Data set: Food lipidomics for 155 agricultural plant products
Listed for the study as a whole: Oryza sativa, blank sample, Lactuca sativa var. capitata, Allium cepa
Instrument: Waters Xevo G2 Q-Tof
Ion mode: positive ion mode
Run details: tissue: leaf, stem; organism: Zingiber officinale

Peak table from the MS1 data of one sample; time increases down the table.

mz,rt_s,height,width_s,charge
824.7152,503,4.2e2,2,-
151.1267,503,4.0e2,8,-
939.6397,503,3.9e2,2,-
994.8425,503,3.5e2,2,-
1014.8937,503,5.9e2,1,-
536.4315,504,1.4e3,4,-
714.5047,504,1.0e3,14,-
537.4463,504,7.7e2,3,-
207.1614,504,4.2e2,2,-
926.8442,504,3.7e2,2,-
139.1277,504,3.2e2,3,-
391.2836,504,1.3e3,6,-
762.7052,504,7.5e2,5,1
883.7231,504,6.8e2,3,1
968.7993,504,3.8e2,1,-
575.5071,504,3.8e2,4,-
837.7778,504,3.4e2,2,-
966.8511,504,3.2e2,2,-
972.8474,504,8.2e2,3,-
169.1352,504,8.2e2,17,-
676.6037,504,5.5e2,1,-
892.8026,504,5.2e2,2,-
871.5894,504,4.5e2,2,-
697.4698,504,3.7e2,4,-
994.8329,505,1.1e3,1,-
149.0254,505,1.0e3,5,-
810.7549,505,7.4e2,3,-
894.5425,505,5.4e2,2,-
836.7707,505,4.1e2,2,-
677.5953,505,3.9e2,1,-
977.8164,505,8.6e2,4,-
995.8538,505,8.3e2,2,-
209.0840,505,4.3e2,2,-
301.2141,505,3.3e2,2,-
1205.3138,505,3.3e2,2,-
1203.3471,505,1.1e3,2,-
199.1741,505,5.5e2,2,-
716.4962,505,4.6e2,2,-
864.7959,506,6.2e2,1,-
1205.3350,506,5.6e2,6,-
887.7916,506,1.3e3,5,-
849.7551,506,1.1e3,1,-
927.8218,506,5.5e2,2,-
1036.8852,506,4.0e2,2,-
128.1107,506,3.9e2,1,-
692.5311,506,3.6e2,2,-
796.7114,506,3.5e2,2,-
924.7924,506,8.1e2,1,-
1204.3520,506,7.2e2,2,-
111.0942,506,6.5e2,4,-
928.8125,506,5.9e2,3,-
876.7997,506,4.8e2,1,-
973.8605,507,1.1e3,6,-
190.9591,507,7.5e2,13,-
171.1477,507,5.8e2,10,-
1202.3397,507,5.4e2,4,-
381.3510,507,3.8e2,3,-
1203.3248,507,1.1e3,3,-
888.7837,507,5.9e2,3,-
860.7558,507,5.6e2,4,-
537.4331,507,5.6e2,4,-
893.5436,507,5.4e2,2,-
872.5599,507,4.8e2,1,-
978.8424,507,4.1e2,3,-
712.4909,507,3.7e2,8,-
147.9336,507,1.0e3,16,-
207.1562,507,5.0e2,4,-
995.8451,507,4.6e2,3,-
716.5316,507,4.4e2,9,-
129.1040,507,5.6e2,5,-
852.8024,507,4.9e2,2,-
978.8620,507,4.3e2,4,-
886.7818,508,1.4e3,3,-
427.3840,508,6.5e2,1,-
965.8344,508,5.6e2,6,-
822.7627,508,8.9e2,3,-
863.7799,508,8.3e2,6,1
147.9299,508,7.4e2,4,-
869.6837,508,6.3e2,5,-
965.8571,508,5.8e2,3,1
950.7590,508,4.6e2,4,-
114.0923,508,3.6e2,8,-
906.8062,508,3.2e2,4,-
139.1240,509,5.1e2,4,-
948.8147,509,5.1e2,3,-
837.7409,509,5.0e2,4,-
853.7195,510,1.4e3,5,1
922.7901,510,5.2e2,4,-
948.7738,510,1.2e3,6,1
171.1516,510,6.0e2,7,-
870.6969,510,3.7e2,3,-
837.7676,510,3.2e2,5,-
862.7792,511,6.4e2,6,-
788.7558,511,5.9e2,6,-
950.8285,511,3.5e2,5,-
891.7826,511,5.8e2,5,-
883.7224,511,5.4e2,3,-
546.5155,511,4.2e2,4,-
894.5282,511,3.8e2,6,-
879.7253,512,5.8e2,7,-
734.6888,512,4.7e2,4,-
885.7447,512,3.2e2,4,-
810.7590,513,1.3e3,7,-
545.5007,513,7.2e2,6,-
301.2118,513,4.8e2,5,-
125.1101,513,4.7e2,5,-
427.3729,513,4.0e2,7,-
930.8164,513,3.9e2,4,-
183.1528,513,3.2e2,3,-
925.7996,513,3.1e2,4,-
682.6529,513,3.1e2,5,-
410.3881,514,1.2e3,3,1
880.7458,514,6.6e2,5,-
945.8377,514,6.4e2,5,-
944.8320,514,4.3e2,4,-
924.8140,514,3.3e2,8,-
810.7456,514,1.3e3,9,-
888.7999,514,4.6e2,8,-
760.5745,514,3.2e2,9,-
545.5252,514,3.1e2,5,-
536.4320,515,9.5e2,7,-
715.5064,515,7.6e2,4,-
687.6202,515,4.0e2,4,-
893.5436,515,3.7e2,3,-
962.8377,515,3.2e2,2,-
686.6439,515,1.4e3,3,1
811.7610,515,1.1e3,12,-
925.5843,515,1.1e3,4,1
149.9336,515,7.5e2,7,-
191.1826,515,7.1e2,1,-
923.8620,515,7.1e2,5,-
155.1207,515,3.3e2,4,-
686.6356,516,1.3e3,2,-
924.5806,516,6.1e2,4,-
872.5774,516,6.1e2,3,-
878.7897,516,5.1e2,4,-
195.1230,516,4.0e2,2,-
188.9596,516,1.0e3,11,-
837.7663,516,9.1e2,3,-
888.7823,516,6.3e2,3,-
687.6710,516,3.2e2,3,-
849.7337,516,1.3e3,1,-
758.5643,516,8.5e2,8,-
995.8796,516,5.7e2,1,-
877.7657,516,5.7e2,3,-
748.6778,516,5.4e2,4,-
995.8414,516,5.2e2,2,-
767.6571,516,4.6e2,2,-
191.1749,516,3.9e2,2,-
882.8548,516,3.7e2,3,-
848.8212,517,6.8e2,2,-
169.1371,517,6.6e2,2,-
903.8221,517,5.8e2,2,-
829.6926,517,4.1e2,1,-
994.8925,517,4.1e2,2,-
990.8953,517,3.4e2,2,-
1011.7395,517,1.2e3,2,-
830.7098,517,9.6e2,5,-
871.5651,517,6.4e2,7,-
167.0337,517,4.2e2,2,-
851.7538,517,3.4e2,2,-
690.5032,517,1.2e3,3,-
905.7614,517,5.5e2,3,-
996.8559,517,4.8e2,1,-
886.8073,517,4.8e2,3,-
129.1037,517,4.0e2,2,-
926.5624,517,8.3e2,2,-
149.0260,517,7.1e2,7,-
837.7410,517,5.3e2,3,-
782.5720,517,4.6e2,6,-
891.8076,517,4.3e2,5,-
715.5162,517,4.1e2,5,-
139.1237,517,3.9e2,6,-
1004.8652,517,3.5e2,2,-
994.8544,518,9.0e2,4,-
716.5222,518,4.6e2,6,-
888.8003,518,3.4e2,2,-
836.7617,518,1.5e3,7,-
711.6814,518,3.9e2,2,-
871.5547,518,5.0e2,4,-
836.7746,518,1.6e3,2,-
1122.9429,518,6.3e2,5,1
915.8373,518,5.7e2,5,-
995.8629,518,5.4e2,4,-
929.8305,518,4.0e2,5,-
896.8390,518,3.5e2,3,-
922.7627,518,3.4e2,2,-
916.8448,519,6.2e2,4,-
849.7188,519,5.5e2,2,-
990.8586,519,4.1e2,2,-
690.6197,519,6.2e2,7,-
536.4427,519,5.5e2,5,-
129.1012,519,4.7e2,6,-
783.5682,519,4.1e2,4,-
851.7786,519,3.6e2,2,-
906.7650,519,3.5e2,5,-
837.7736,519,5.6e2,7,-
171.1500,519,5.4e2,7,-
906.7489,519,4.1e2,3,-
996.8709,519,3.8e2,3,-
